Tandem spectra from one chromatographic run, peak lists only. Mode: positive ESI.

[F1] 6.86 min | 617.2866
m/z 146.058 | rel 48; m/z 180.095 | rel 73; m/z 181.101 | rel 40; m/z 265.130 | rel 56; m/z 267.142 | rel 41; m/z 285.154 | rel 40; m/z 299.135 | rel 40; m/z 311.135 | rel 67; m/z 313.148 | rel 59; m/z 430.206 | rel 100

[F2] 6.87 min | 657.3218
m/z 168.100 | rel 25; m/z 180.097 | rel 100; m/z 181.045 | rel 16; m/z 181.100 | rel 16; m/z 216.131 | rel 16; m/z 225.130 | rel 18; m/z 238.102 | rel 20; m/z 365.147 | rel 30; m/z 368.125 | rel 16; m/z 484.143 | rel 18

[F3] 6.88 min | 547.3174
m/z 180.098 | rel 3; m/z 255.144 | rel 46; m/z 256.146 | rel 10; m/z 271.140 | rel 5; m/z 348.201 | rel 3; m/z 362.216 | rel 6; m/z 422.236 | rel 100; m/z 423.239 | rel 30; m/z 424.240 | rel 4; m/z 547.316 | rel 18

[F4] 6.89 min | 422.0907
m/z 130.062 | rel 7; m/z 166.082 | rel 9; m/z 258.025 | rel 24; m/z 260.023 | rel 8; m/z 286.020 | rel 100; m/z 287.022 | rel 18; m/z 288.016 | rel 31; m/z 295.136 | rel 31; m/z 296.140 | rel 8; m/z 318.045 | rel 18

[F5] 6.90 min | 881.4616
m/z 180.099 | rel 18; m/z 293.178 | rel 9; m/z 341.142 | rel 7; m/z 464.210 | rel 100; m/z 465.214 | rel 27; m/z 589.290 | rel 50; m/z 590.299 | rel 22; m/z 591.295 | rel 8; m/z 756.382 | rel 13; m/z 881.455 | rel 29

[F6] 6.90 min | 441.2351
m/z 108.080 | rel 28; m/z 133.098 | rel 27; m/z 150.087 | rel 35; m/z 168.100 | rel 32; m/z 180.100 | rel 44; m/z 197.132 | rel 36; m/z 297.118 | rel 100; m/z 298.122 | rel 29; m/z 317.115 | rel 36; m/z 339.221 | rel 27

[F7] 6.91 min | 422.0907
m/z 130.062 | rel 7; m/z 166.082 | rel 8; m/z 258.025 | rel 28; m/z 260.020 | rel 8; m/z 286.020 | rel 100; m/z 287.024 | rel 23; m/z 288.016 | rel 34; m/z 295.138 | rel 18; m/z 318.046 | rel 18; m/z 320.043 | rel 7

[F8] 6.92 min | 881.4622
m/z 168.096 | rel 19; m/z 180.097 | rel 26; m/z 291.161 | rel 22; m/z 301.149 | rel 22; m/z 464.209 | rel 100; m/z 589.292 | rel 66; m/z 590.288 | rel 23; m/z 591.301 | rel 25; m/z 593.309 | rel 20; m/z 881.464 | rel 33

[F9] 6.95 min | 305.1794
m/z 118.037 | rel 12; m/z 132.080 | rel 12; m/z 136.102 | rel 12; m/z 141.027 | rel 12; m/z 147.110 | rel 20; m/z 149.095 | rel 14; m/z 164.072 | rel 12; m/z 180.099 | rel 100; m/z 181.101 | rel 15; m/z 237.096 | rel 32

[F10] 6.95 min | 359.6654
m/z 110.069 | rel 73; m/z 156.073 | rel 25; m/z 186.091 | rel 21; m/z 222.111 | rel 69; m/z 229.119 | rel 31; m/z 231.111 | rel 26; m/z 234.112 | rel 21; m/z 241.124 | rel 23; m/z 243.112 | rel 27; m/z 252.119 | rel 100

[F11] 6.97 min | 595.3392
m/z 126.092 | rel 5; m/z 180.098 | rel 100; m/z 181.101 | rel 12; m/z 303.164 | rel 30; m/z 304.167 | rel 12; m/z 305.182 | rel 9; m/z 345.173 | rel 13; m/z 470.260 | rel 17; m/z 471.254 | rel 4; m/z 595.338 | rel 18

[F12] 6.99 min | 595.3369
m/z 180.098 | rel 100; m/z 181.101 | rel 12; m/z 303.163 | rel 39; m/z 304.168 | rel 6; m/z 305.178 | rel 7; m/z 323.156 | rel 7; m/z 345.171 | rel 12; m/z 470.256 | rel 17; m/z 471.260 | rel 4; m/z 595.334 | rel 16

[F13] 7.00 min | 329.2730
m/z 130.082 | rel 42; m/z 208.094 | rel 34; m/z 209.104 | rel 22; m/z 215.102 | rel 51; m/z 238.105 | rel 100; m/z 239.112 | rel 41; m/z 257.119 | rel 24; m/z 268.116 | rel 72; m/z 269.126 | rel 22; m/z 298.128 | rel 76

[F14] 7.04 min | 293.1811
m/z 105.072 | rel 12; m/z 108.080 | rel 100; m/z 115.957 | rel 11; m/z 117.067 | rel 12; m/z 150.089 | rel 16; m/z 151.091 | rel 11; m/z 165.075 | rel 10; m/z 168.098 | rel 64; m/z 225.127 | rel 12; m/z 241.026 | rel 9

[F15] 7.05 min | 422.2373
m/z 108.079 | rel 6; m/z 130.063 | rel 100; m/z 131.066 | rel 8; m/z 150.087 | rel 4; m/z 168.099 | rel 39; m/z 169.101 | rel 4; m/z 180.098 | rel 27; m/z 181.101 | rel 3; m/z 275.171 | rel 3; m/z 293.182 | rel 7

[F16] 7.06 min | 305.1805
m/z 120.076 | rel 11; m/z 121.083 | rel 20; m/z 130.061 | rel 9; m/z 134.093 | rel 12; m/z 138.088 | rel 18; m/z 155.044 | rel 8; m/z 180.097 | rel 100; m/z 181.101 | rel 11; m/z 202.075 | rel 8; m/z 212.152 | rel 9

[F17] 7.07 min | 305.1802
m/z 120.080 | rel 27; m/z 121.087 | rel 15; m/z 124.130 | rel 10; m/z 126.088 | rel 10; m/z 133.099 | rel 11; m/z 138.089 | rel 29; m/z 147.037 | rel 10; m/z 180.098 | rel 100; m/z 221.148 | rel 10; m/z 245.164 | rel 10

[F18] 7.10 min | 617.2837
m/z 148.072 | rel 100; m/z 149.076 | rel 24; m/z 166.082 | rel 42; m/z 180.097 | rel 28; m/z 273.152 | rel 10; m/z 283.136 | rel 15; m/z 283.166 | rel 12; m/z 299.131 | rel 10; m/z 301.151 | rel 24; m/z 301.187 | rel 12

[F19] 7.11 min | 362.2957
m/z 91.053 | rel 32; m/z 151.126 | rel 15; m/z 161.128 | rel 20; m/z 169.095 | rel 15; m/z 181.091 | rel 17; m/z 213.860 | rel 20; m/z 256.216 | rel 15; m/z 270.235 | rel 38; m/z 289.142 | rel 16; m/z 362.294 | rel 100

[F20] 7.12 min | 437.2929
m/z 107.082 | rel 16; m/z 204.171 | rel 96; m/z 205.174 | rel 19; m/z 251.111 | rel 33; m/z 267.200 | rel 80; m/z 276.193 | rel 100; m/z 311.130 | rel 25; m/z 321.209 | rel 22; m/z 339.219 | rel 52; m/z 437.290 | rel 18

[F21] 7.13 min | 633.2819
m/z 166.082 | rel 33; m/z 180.097 | rel 75; m/z 285.154 | rel 100; m/z 286.158 | rel 25; m/z 299.132 | rel 54; m/z 311.135 | rel 33; m/z 446.201 | rel 70; m/z 464.207 | rel 66; m/z 465.210 | rel 29; m/z 494.224 | rel 35

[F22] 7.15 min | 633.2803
m/z 166.081 | rel 36; m/z 180.098 | rel 100; m/z 285.153 | rel 91; m/z 299.134 | rel 64; m/z 311.131 | rel 44; m/z 446.200 | rel 47; m/z 447.195 | rel 36; m/z 462.199 | rel 40; m/z 464.207 | rel 76; m/z 494.220 | rel 42

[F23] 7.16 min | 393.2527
m/z 108.074 | rel 20; m/z 147.115 | rel 16; m/z 180.101 | rel 16; m/z 185.131 | rel 15; m/z 228.029 | rel 13; m/z 236.050 | rel 17; m/z 283.144 | rel 17; m/z 333.229 | rel 24; m/z 373.269 | rel 30; m/z 393.251 | rel 100

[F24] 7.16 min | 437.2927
m/z 108.078 | rel 27; m/z 144.076 | rel 100; m/z 145.082 | rel 25; m/z 159.116 | rel 25; m/z 166.080 | rel 26; m/z 168.100 | rel 37; m/z 180.100 | rel 29; m/z 267.199 | rel 35; m/z 276.185 | rel 46; m/z 339.221 | rel 27

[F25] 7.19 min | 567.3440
m/z 124.074 | rel 34; m/z 136.109 | rel 100; m/z 137.112 | rel 28; m/z 168.099 | rel 26; m/z 173.126 | rel 24; m/z 180.097 | rel 45; m/z 259.174 | rel 72; m/z 260.178 | rel 25; m/z 400.224 | rel 24; m/z 565.344 | rel 47

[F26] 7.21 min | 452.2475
m/z 130.063 | rel 9; m/z 131.066 | rel 3; m/z 132.078 | rel 7; m/z 160.073 | rel 100; m/z 161.075 | rel 11; m/z 162.079 | rel 3; m/z 168.099 | rel 9; m/z 180.097 | rel 10; m/z 289.207 | rel 3; m/z 293.182 | rel 4

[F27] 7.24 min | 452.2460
m/z 130.062 | rel 20; m/z 132.075 | rel 11; m/z 145.097 | rel 8; m/z 160.072 | rel 100; m/z 161.076 | rel 20; m/z 168.097 | rel 5; m/z 169.101 | rel 6; m/z 180.098 | rel 32; m/z 271.203 | rel 6; m/z 433.194 | rel 5

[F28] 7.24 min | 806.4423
m/z 180.099 | rel 100; m/z 210.110 | rel 14; m/z 293.183 | rel 8; m/z 305.181 | rel 15; m/z 389.164 | rel 9; m/z 389.203 | rel 8; m/z 444.221 | rel 6; m/z 514.278 | rel 40; m/z 515.284 | rel 19; m/z 516.289 | rel 8

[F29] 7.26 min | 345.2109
m/z 146.057 | rel 43; m/z 147.053 | rel 26; m/z 161.068 | rel 17; m/z 184.071 | rel 24; m/z 206.066 | rel 20; m/z 219.073 | rel 18; m/z 284.196 | rel 46; m/z 285.190 | rel 100; m/z 286.193 | rel 18; m/z 345.209 | rel 32

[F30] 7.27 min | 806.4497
m/z 180.098 | rel 100; m/z 181.102 | rel 14; m/z 210.106 | rel 13; m/z 222.110 | rel 8; m/z 293.179 | rel 9; m/z 305.180 | rel 18; m/z 389.200 | rel 11; m/z 514.285 | rel 77; m/z 515.281 | rel 23; m/z 516.299 | rel 8

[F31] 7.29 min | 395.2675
m/z 147.119 | rel 9; m/z 159.080 | rel 9; m/z 168.095 | rel 10; m/z 180.102 | rel 11; m/z 199.093 | rel 9; m/z 208.124 | rel 9; m/z 279.151 | rel 9; m/z 335.247 | rel 12; m/z 393.249 | rel 26; m/z 395.273 | rel 100

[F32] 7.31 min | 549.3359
m/z 134.093 | rel 20; m/z 180.098 | rel 100; m/z 181.102 | rel 12; m/z 255.145 | rel 7; m/z 257.161 | rel 30; m/z 258.162 | rel 8; m/z 299.170 | rel 5; m/z 300.175 | rel 8; m/z 424.254 | rel 5; m/z 547.355 | rel 8

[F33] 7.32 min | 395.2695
m/z 147.119 | rel 18; m/z 148.083 | rel 20; m/z 149.087 | rel 19; m/z 149.136 | rel 14; m/z 159.116 | rel 24; m/z 165.128 | rel 23; m/z 335.248 | rel 18; m/z 380.340 | rel 14; m/z 393.258 | rel 24; m/z 395.271 | rel 100

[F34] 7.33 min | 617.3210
m/z 148.073 | rel 22; m/z 180.096 | rel 38; m/z 202.079 | rel 53; m/z 293.183 | rel 22; m/z 313.147 | rel 71; m/z 314.148 | rel 20; m/z 315.164 | rel 27; m/z 325.147 | rel 100; m/z 327.164 | rel 26; m/z 617.324 | rel 26

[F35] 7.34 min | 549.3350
m/z 126.088 | rel 3; m/z 132.078 | rel 4; m/z 134.094 | rel 26; m/z 150.089 | rel 4; m/z 180.098 | rel 100; m/z 181.102 | rel 13; m/z 257.160 | rel 41; m/z 258.162 | rel 10; m/z 299.170 | rel 3; m/z 547.343 | rel 4

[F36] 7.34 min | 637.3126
m/z 168.097 | rel 3; m/z 180.098 | rel 33; m/z 181.099 | rel 6; m/z 291.100 | rel 3; m/z 315.163 | rel 3; m/z 316.168 | rel 3; m/z 317.154 | rel 4; m/z 345.139 | rel 100; m/z 346.142 | rel 29; m/z 347.140 | rel 4

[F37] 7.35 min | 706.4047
m/z 129.099 | rel 19; m/z 146.058 | rel 46; m/z 165.054 | rel 18; m/z 180.100 | rel 20; m/z 224.194 | rel 31; m/z 310.172 | rel 64; m/z 336.151 | rel 49; m/z 397.244 | rel 26; m/z 455.222 | rel 53; m/z 706.408 | rel 100

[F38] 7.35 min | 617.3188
m/z 168.100 | rel 32; m/z 180.096 | rel 38; m/z 202.079 | rel 50; m/z 293.182 | rel 25; m/z 313.145 | rel 100; m/z 315.160 | rel 38; m/z 323.126 | rel 19; m/z 325.144 | rel 49; m/z 329.091 | rel 51; m/z 448.235 | rel 23

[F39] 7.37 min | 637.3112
m/z 138.088 | rel 6; m/z 151.071 | rel 6; m/z 168.101 | rel 6; m/z 180.097 | rel 34; m/z 181.098 | rel 5; m/z 316.163 | rel 5; m/z 345.138 | rel 100; m/z 346.142 | rel 26; m/z 347.145 | rel 7; m/z 510.224 | rel 6

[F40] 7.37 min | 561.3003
m/z 168.100 | rel 15; m/z 180.097 | rel 44; m/z 291.170 | rel 14; m/z 299.135 | rel 14; m/z 311.135 | rel 13; m/z 313.151 | rel 16; m/z 418.213 | rel 18; m/z 436.216 | rel 100; m/z 437.217 | rel 43; m/z 559.306 | rel 14

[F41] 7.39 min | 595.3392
m/z 124.073 | rel 4; m/z 180.098 | rel 100; m/z 181.101 | rel 13; m/z 303.164 | rel 23; m/z 304.168 | rel 5; m/z 305.178 | rel 4; m/z 345.171 | rel 3; m/z 470.256 | rel 6; m/z 471.262 | rel 2

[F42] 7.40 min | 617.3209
m/z 180.097 | rel 13; m/z 202.080 | rel 66; m/z 203.083 | rel 12; m/z 313.147 | rel 100; m/z 314.149 | rel 21; m/z 315.160 | rel 53; m/z 325.146 | rel 57; m/z 326.150 | rel 15; m/z 327.160 | rel 18; m/z 617.321 | rel 38

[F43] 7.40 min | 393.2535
m/z 147.114 | rel 31; m/z 161.129 | rel 19; m/z 201.158 | rel 25; m/z 213.158 | rel 22; m/z 215.175 | rel 100; m/z 216.178 | rel 20; m/z 309.251 | rel 48; m/z 327.262 | rel 56; m/z 355.256 | rel 36; m/z 393.255 | rel 32

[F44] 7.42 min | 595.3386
m/z 124.073 | rel 4; m/z 180.099 | rel 100; m/z 181.101 | rel 15; m/z 303.164 | rel 26; m/z 304.166 | rel 7; m/z 305.178 | rel 4; m/z 345.174 | rel 4; m/z 470.257 | rel 8; m/z 471.257 | rel 2

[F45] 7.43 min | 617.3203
m/z 202.079 | rel 69; m/z 313.147 | rel 100; m/z 314.149 | rel 13; m/z 315.162 | rel 48; m/z 316.165 | rel 9; m/z 325.146 | rel 51; m/z 326.149 | rel 11; m/z 327.164 | rel 12; m/z 492.240 | rel 7; m/z 617.320 | rel 27

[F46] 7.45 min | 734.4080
m/z 180.098 | rel 39; m/z 181.104 | rel 8; m/z 224.195 | rel 7; m/z 305.179 | rel 8; m/z 317.143 | rel 14; m/z 318.138 | rel 8; m/z 442.227 | rel 22; m/z 443.228 | rel 8; m/z 466.200 | rel 18; m/z 734.412 | rel 100

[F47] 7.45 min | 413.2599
m/z 105.068 | rel 19; m/z 107.086 | rel 18; m/z 111.028 | rel 14; m/z 133.093 | rel 15; m/z 145.100 | rel 18; m/z 173.085 | rel 18; m/z 271.149 | rel 14; m/z 394.199 | rel 26; m/z 397.303 | rel 15; m/z 413.255 | rel 100

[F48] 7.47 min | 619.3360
m/z 148.070 | rel 15; m/z 180.098 | rel 24; m/z 181.101 | rel 5; m/z 202.080 | rel 67; m/z 203.083 | rel 9; m/z 315.162 | rel 100; m/z 316.165 | rel 21; m/z 327.161 | rel 34; m/z 328.163 | rel 6; m/z 619.336 | rel 17

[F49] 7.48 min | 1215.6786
m/z 202.080 | rel 5; m/z 315.162 | rel 30; m/z 316.165 | rel 6; m/z 327.161 | rel 13; m/z 328.165 | rel 3; m/z 617.321 | rel 5; m/z 618.322 | rel 2; m/z 619.337 | rel 100; m/z 620.339 | rel 26; m/z 621.342 | rel 6

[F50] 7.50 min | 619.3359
m/z 148.070 | rel 15; m/z 180.098 | rel 20; m/z 202.079 | rel 67; m/z 203.081 | rel 9; m/z 315.162 | rel 100; m/z 316.165 | rel 18; m/z 327.162 | rel 28; m/z 328.166 | rel 7; m/z 367.148 | rel 5; m/z 619.337 | rel 20

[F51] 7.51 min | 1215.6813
m/z 202.080 | rel 5; m/z 315.162 | rel 35; m/z 316.165 | rel 6; m/z 327.162 | rel 14; m/z 328.165 | rel 3; m/z 617.319 | rel 4; m/z 619.337 | rel 100; m/z 620.339 | rel 30; m/z 621.341 | rel 7

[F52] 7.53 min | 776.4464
m/z 180.098 | rel 100; m/z 181.101 | rel 12; m/z 303.163 | rel 4; m/z 305.180 | rel 10; m/z 359.190 | rel 27; m/z 360.194 | rel 7; m/z 484.273 | rel 86; m/z 485.275 | rel 26; m/z 486.279 | rel 7

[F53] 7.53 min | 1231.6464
m/z 331.130 | rel 5; m/z 349.140 | rel 10; m/z 367.144 | rel 6; m/z 456.210 | rel 15; m/z 510.219 | rel 43; m/z 511.220 | rel 13; m/z 635.301 | rel 100; m/z 636.306 | rel 31; m/z 637.307 | rel 13; m/z 1231.645 | rel 45

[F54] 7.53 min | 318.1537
m/z 107.085 | rel 26; m/z 110.096 | rel 30; m/z 120.078 | rel 46; m/z 131.077 | rel 32; m/z 138.092 | rel 32; m/z 152.033 | rel 24; m/z 180.098 | rel 100; m/z 206.045 | rel 70; m/z 217.154 | rel 30; m/z 224.053 | rel 57

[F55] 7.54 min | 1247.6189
m/z 126.053 | rel 2; m/z 305.180 | rel 3; m/z 649.267 | rel 11; m/z 650.268 | rel 10; m/z 651.275 | rel 100; m/z 652.276 | rel 49; m/z 653.276 | rel 19; m/z 654.278 | rel 5; m/z 655.266 | rel 2; m/z 1247.611 | rel 3

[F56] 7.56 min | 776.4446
m/z 180.098 | rel 100; m/z 181.101 | rel 11; m/z 303.165 | rel 6; m/z 305.178 | rel 11; m/z 306.180 | rel 3; m/z 359.190 | rel 24; m/z 360.190 | rel 7; m/z 484.273 | rel 80; m/z 485.276 | rel 30; m/z 486.274 | rel 8

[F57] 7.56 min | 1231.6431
m/z 349.139 | rel 16; m/z 367.149 | rel 11; m/z 456.208 | rel 18; m/z 510.218 | rel 67; m/z 511.222 | rel 20; m/z 633.286 | rel 11; m/z 635.301 | rel 100; m/z 636.306 | rel 38; m/z 637.308 | rel 9; m/z 1231.649 | rel 60

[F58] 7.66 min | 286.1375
m/z 115.051 | rel 38; m/z 135.044 | rel 15; m/z 143.048 | rel 15; m/z 151.078 | rel 15; m/z 167.034 | rel 16; m/z 171.041 | rel 42; m/z 173.057 | rel 19; m/z 201.051 | rel 100; m/z 202.054 | rel 20; m/z 203.113 | rel 17

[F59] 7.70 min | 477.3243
m/z 141.063 | rel 100; m/z 145.104 | rel 7; m/z 151.071 | rel 7; m/z 165.089 | rel 8; m/z 180.094 | rel 8; m/z 209.123 | rel 11; m/z 251.178 | rel 7; m/z 417.299 | rel 22; m/z 418.307 | rel 11; m/z 477.322 | rel 49

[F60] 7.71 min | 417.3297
m/z 133.099 | rel 50; m/z 135.113 | rel 47; m/z 147.113 | rel 49; m/z 159.111 | rel 58; m/z 161.129 | rel 44; m/z 175.145 | rel 46; m/z 357.273 | rel 100; m/z 358.274 | rel 47; m/z 381.304 | rel 69; m/z 415.271 | rel 50

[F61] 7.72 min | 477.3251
m/z 119.083 | rel 9; m/z 141.063 | rel 100; m/z 142.065 | rel 8; m/z 145.098 | rel 9; m/z 157.095 | rel 8; m/z 159.120 | rel 8; m/z 161.133 | rel 10; m/z 417.305 | rel 22; m/z 475.265 | rel 8; m/z 477.324 | rel 52

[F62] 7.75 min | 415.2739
m/z 135.115 | rel 40; m/z 145.099 | rel 37; m/z 159.113 | rel 52; m/z 161.127 | rel 67; m/z 215.174 | rel 43; m/z 273.210 | rel 40; m/z 357.267 | rel 55; m/z 381.302 | rel 37; m/z 413.260 | rel 39; m/z 415.273 | rel 100

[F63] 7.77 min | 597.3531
m/z 126.087 | rel 2; m/z 180.098 | rel 100; m/z 181.101 | rel 12; m/z 182.104 | rel 2; m/z 303.163 | rel 11; m/z 304.167 | rel 3; m/z 305.178 | rel 9; m/z 306.186 | rel 3; m/z 345.168 | rel 3; m/z 595.344 | rel 4

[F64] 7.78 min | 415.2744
m/z 135.112 | rel 52; m/z 147.113 | rel 70; m/z 149.131 | rel 28; m/z 159.111 | rel 23; m/z 161.129 | rel 58; m/z 175.145 | rel 24; m/z 195.134 | rel 22; m/z 357.272 | rel 100; m/z 358.274 | rel 38; m/z 415.273 | rel 49

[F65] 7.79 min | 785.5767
m/z 135.115 | rel 7; m/z 147.113 | rel 3; m/z 161.129 | rel 4; m/z 247.164 | rel 4; m/z 321.251 | rel 3; m/z 339.262 | rel 17; m/z 340.265 | rel 6; m/z 357.272 | rel 100; m/z 358.276 | rel 32; m/z 375.283 | rel 10

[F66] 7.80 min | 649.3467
m/z 180.097 | rel 28; m/z 202.080 | rel 45; m/z 313.147 | rel 31; m/z 315.162 | rel 53; m/z 316.166 | rel 20; m/z 325.152 | rel 19; m/z 327.165 | rel 33; m/z 492.240 | rel 56; m/z 617.322 | rel 100; m/z 618.328 | rel 37

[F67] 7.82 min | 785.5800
m/z 135.113 | rel 7; m/z 161.131 | rel 4; m/z 180.100 | rel 5; m/z 247.164 | rel 6; m/z 339.263 | rel 16; m/z 340.267 | rel 8; m/z 357.273 | rel 100; m/z 358.275 | rel 33; m/z 359.276 | rel 4; m/z 375.284 | rel 10

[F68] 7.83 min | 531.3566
m/z 140.068 | rel 13; m/z 173.130 | rel 15; m/z 240.106 | rel 13; m/z 247.097 | rel 15; m/z 263.197 | rel 12; m/z 343.186 | rel 13; m/z 444.196 | rel 12; m/z 513.340 | rel 21; m/z 529.341 | rel 29; m/z 531.358 | rel 100

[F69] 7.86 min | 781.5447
m/z 309.252 | rel 49; m/z 310.255 | rel 14; m/z 337.246 | rel 21; m/z 338.250 | rel 5; m/z 355.258 | rel 82; m/z 356.260 | rel 22; m/z 373.268 | rel 100; m/z 374.271 | rel 29; m/z 391.278 | rel 44; m/z 392.281 | rel 13

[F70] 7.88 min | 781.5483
m/z 309.252 | rel 59; m/z 310.255 | rel 17; m/z 337.246 | rel 23; m/z 338.249 | rel 6; m/z 355.257 | rel 85; m/z 356.261 | rel 24; m/z 373.268 | rel 100; m/z 374.270 | rel 26; m/z 391.277 | rel 40; m/z 392.281 | rel 13

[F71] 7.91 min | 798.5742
m/z 309.252 | rel 21; m/z 355.258 | rel 50; m/z 356.261 | rel 14; m/z 373.267 | rel 93; m/z 374.271 | rel 23; m/z 391.277 | rel 100; m/z 392.280 | rel 27; m/z 410.251 | rel 10; m/z 413.258 | rel 66; m/z 605.890 | rel 10

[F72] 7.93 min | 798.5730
m/z 309.251 | rel 19; m/z 337.247 | rel 20; m/z 355.257 | rel 44; m/z 356.262 | rel 25; m/z 373.267 | rel 89; m/z 374.273 | rel 24; m/z 391.277 | rel 100; m/z 392.278 | rel 32; m/z 409.168 | rel 11; m/z 413.258 | rel 74

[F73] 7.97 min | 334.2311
m/z 112.073 | rel 8; m/z 121.097 | rel 5; m/z 123.042 | rel 39; m/z 124.046 | rel 9; m/z 140.105 | rel 5; m/z 147.117 | rel 5; m/z 163.070 | rel 8; m/z 225.196 | rel 5; m/z 316.215 | rel 5; m/z 334.231 | rel 100

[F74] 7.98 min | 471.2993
m/z 109.059 | rel 19; m/z 109.100 | rel 31; m/z 121.097 | rel 20; m/z 149.092 | rel 22; m/z 165.090 | rel 26; m/z 173.129 | rel 19; m/z 177.153 | rel 20; m/z 411.235 | rel 38; m/z 413.255 | rel 47; m/z 471.303 | rel 100

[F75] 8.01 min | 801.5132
m/z 411.243 | rel 100; m/z 412.247 | rel 33; m/z 413.259 | rel 54; m/z 414.262 | rel 13

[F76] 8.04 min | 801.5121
m/z 373.264 | rel 5; m/z 391.277 | rel 2; m/z 392.280 | rel 2; m/z 411.243 | rel 99; m/z 412.247 | rel 27; m/z 413.259 | rel 100; m/z 414.261 | rel 27; m/z 415.263 | rel 3; m/z 429.257 | rel 3; m/z 431.266 | rel 6

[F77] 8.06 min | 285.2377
m/z 91.051 | rel 26; m/z 93.067 | rel 51; m/z 95.084 | rel 100; m/z 105.069 | rel 23; m/z 107.086 | rel 94; m/z 109.100 | rel 62; m/z 121.098 | rel 33; m/z 122.104 | rel 27; m/z 133.100 | rel 35; m/z 135.115 | rel 40

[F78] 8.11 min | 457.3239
m/z 107.084 | rel 24; m/z 119.086 | rel 29; m/z 149.090 | rel 30; m/z 151.112 | rel 26; m/z 161.130 | rel 32; m/z 165.086 | rel 58; m/z 201.158 | rel 26; m/z 203.176 | rel 28; m/z 414.261 | rel 27; m/z 457.323 | rel 100

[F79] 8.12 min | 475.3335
m/z 121.103 | rel 7; m/z 137.093 | rel 8; m/z 139.049 | rel 8; m/z 149.093 | rel 16; m/z 159.121 | rel 6; m/z 165.088 | rel 100; m/z 166.091 | rel 12; m/z 191.136 | rel 6; m/z 203.106 | rel 7; m/z 241.197 | rel 5

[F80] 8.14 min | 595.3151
m/z 146.055 | rel 12; m/z 180.097 | rel 100; m/z 181.103 | rel 17; m/z 203.079 | rel 14; m/z 212.164 | rel 10; m/z 236.095 | rel 14; m/z 282.110 | rel 16; m/z 308.225 | rel 12; m/z 470.259 | rel 17; m/z 593.386 | rel 10

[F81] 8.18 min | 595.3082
m/z 146.058 | rel 12; m/z 180.097 | rel 100; m/z 180.132 | rel 7; m/z 181.098 | rel 10; m/z 203.075 | rel 10; m/z 305.180 | rel 7; m/z 307.218 | rel 12; m/z 308.216 | rel 12; m/z 345.177 | rel 8; m/z 470.256 | rel 12

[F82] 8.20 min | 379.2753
m/z 144.080 | rel 13; m/z 149.134 | rel 13; m/z 169.094 | rel 14; m/z 177.084 | rel 20; m/z 205.065 | rel 17; m/z 220.072 | rel 15; m/z 233.157 | rel 19; m/z 251.176 | rel 14; m/z 272.129 | rel 12; m/z 379.274 | rel 100

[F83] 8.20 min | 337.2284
m/z 95.081 | rel 16; m/z 139.994 | rel 15; m/z 147.041 | rel 28; m/z 159.042 | rel 15; m/z 199.140 | rel 17; m/z 203.030 | rel 100; m/z 204.029 | rel 20; m/z 223.105 | rel 13; m/z 281.079 | rel 14; m/z 335.210 | rel 27

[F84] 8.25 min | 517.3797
m/z 180.100 | rel 14; m/z 189.157 | rel 9; m/z 194.116 | rel 10; m/z 217.106 | rel 10; m/z 433.261 | rel 10; m/z 443.227 | rel 11; m/z 467.267 | rel 12; m/z 487.363 | rel 14; m/z 515.357 | rel 33; m/z 517.379 | rel 100

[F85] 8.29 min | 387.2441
m/z 145.098 | rel 21; m/z 147.112 | rel 17; m/z 161.124 | rel 14; m/z 163.148 | rel 15; m/z 187.143 | rel 12; m/z 199.145 | rel 13; m/z 325.241 | rel 20; m/z 353.245 | rel 13; m/z 370.237 | rel 13; m/z 387.242 | rel 100

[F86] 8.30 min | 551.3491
m/z 136.109 | rel 53; m/z 137.112 | rel 9; m/z 180.098 | rel 100; m/z 181.101 | rel 13; m/z 259.175 | rel 43; m/z 260.176 | rel 10; m/z 300.172 | rel 4; m/z 301.186 | rel 11; m/z 305.178 | rel 5; m/z 426.266 | rel 17

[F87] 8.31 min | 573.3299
m/z 146.055 | rel 20; m/z 148.069 | rel 28; m/z 162.107 | rel 32; m/z 202.079 | rel 100; m/z 203.081 | rel 15; m/z 281.152 | rel 13; m/z 315.162 | rel 91; m/z 316.163 | rel 13; m/z 327.161 | rel 41; m/z 573.329 | rel 38

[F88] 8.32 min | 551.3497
m/z 124.073 | rel 7; m/z 136.109 | rel 78; m/z 137.111 | rel 8; m/z 180.098 | rel 100; m/z 181.101 | rel 13; m/z 259.176 | rel 38; m/z 260.179 | rel 8; m/z 301.184 | rel 11; m/z 305.177 | rel 9; m/z 426.267 | rel 14

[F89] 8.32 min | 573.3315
m/z 148.070 | rel 15; m/z 202.079 | rel 69; m/z 203.084 | rel 20; m/z 281.156 | rel 16; m/z 313.145 | rel 25; m/z 315.162 | rel 100; m/z 327.164 | rel 33; m/z 328.154 | rel 17; m/z 563.262 | rel 16; m/z 573.333 | rel 34

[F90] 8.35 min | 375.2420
m/z 121.099 | rel 46; m/z 133.097 | rel 38; m/z 135.113 | rel 46; m/z 145.099 | rel 35; m/z 147.113 | rel 58; m/z 161.130 | rel 55; m/z 201.164 | rel 41; m/z 215.173 | rel 36; m/z 247.166 | rel 43; m/z 357.275 | rel 100

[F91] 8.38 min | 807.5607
m/z 357.272 | rel 10; m/z 358.275 | rel 3; m/z 415.275 | rel 100; m/z 416.278 | rel 31; m/z 417.280 | rel 4; m/z 433.285 | rel 14; m/z 434.289 | rel 3

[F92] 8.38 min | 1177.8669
m/z 339.262 | rel 8; m/z 357.275 | rel 100; m/z 358.277 | rel 30; m/z 359.279 | rel 4; m/z 375.283 | rel 20; m/z 376.286 | rel 6; m/z 393.293 | rel 3; m/z 767.567 | rel 2; m/z 785.580 | rel 14; m/z 786.583 | rel 7

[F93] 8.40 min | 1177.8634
m/z 339.262 | rel 6; m/z 357.275 | rel 100; m/z 358.276 | rel 25; m/z 359.280 | rel 3; m/z 375.284 | rel 17; m/z 376.286 | rel 5; m/z 393.292 | rel 2; m/z 767.571 | rel 2; m/z 785.579 | rel 11; m/z 786.583 | rel 5

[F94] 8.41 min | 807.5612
m/z 357.272 | rel 8; m/z 358.275 | rel 3; m/z 415.275 | rel 100; m/z 416.278 | rel 27; m/z 417.281 | rel 5; m/z 433.284 | rel 12; m/z 434.288 | rel 4

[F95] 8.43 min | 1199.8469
m/z 413.260 | rel 12; m/z 414.263 | rel 3; m/z 415.276 | rel 100; m/z 416.279 | rel 29; m/z 417.282 | rel 5; m/z 433.284 | rel 12; m/z 434.288 | rel 3; m/z 807.561 | rel 14; m/z 808.563 | rel 6; m/z 809.564 | rel 2

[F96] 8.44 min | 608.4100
m/z 261.178 | rel 12; m/z 301.149 | rel 21; m/z 357.272 | rel 100; m/z 358.275 | rel 20; m/z 401.749 | rel 11; m/z 429.223 | rel 34; m/z 431.237 | rel 21; m/z 447.236 | rel 34; m/z 449.248 | rel 28; m/z 467.265 | rel 16

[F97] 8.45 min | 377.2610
m/z 107.084 | rel 38; m/z 133.101 | rel 39; m/z 135.115 | rel 48; m/z 147.114 | rel 38; m/z 149.130 | rel 38; m/z 161.130 | rel 58; m/z 175.144 | rel 32; m/z 215.175 | rel 42; m/z 357.271 | rel 100; m/z 377.257 | rel 72

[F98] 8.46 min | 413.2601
m/z 119.084 | rel 11; m/z 147.115 | rel 16; m/z 149.131 | rel 5; m/z 159.112 | rel 8; m/z 161.128 | rel 5; m/z 175.145 | rel 8; m/z 355.258 | rel 17; m/z 356.257 | rel 5; m/z 357.275 | rel 7; m/z 413.262 | rel 100

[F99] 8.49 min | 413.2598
m/z 107.084 | rel 11; m/z 119.084 | rel 30; m/z 135.078 | rel 15; m/z 147.114 | rel 10; m/z 159.113 | rel 16; m/z 355.254 | rel 22; m/z 357.274 | rel 18; m/z 358.273 | rel 11; m/z 397.306 | rel 19; m/z 413.259 | rel 100

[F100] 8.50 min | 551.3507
m/z 126.088 | rel 3; m/z 136.110 | rel 31; m/z 137.112 | rel 3; m/z 180.099 | rel 100; m/z 181.101 | rel 15; m/z 259.175 | rel 15; m/z 260.179 | rel 3; m/z 301.187 | rel 3; m/z 305.181 | rel 4; m/z 426.266 | rel 4

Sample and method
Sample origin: Homo sapiens
Acquired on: maXis
Study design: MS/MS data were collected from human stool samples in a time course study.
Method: maXis instrument, MS/MS
Material: stool
Title: Human Stool Study from Human Stool
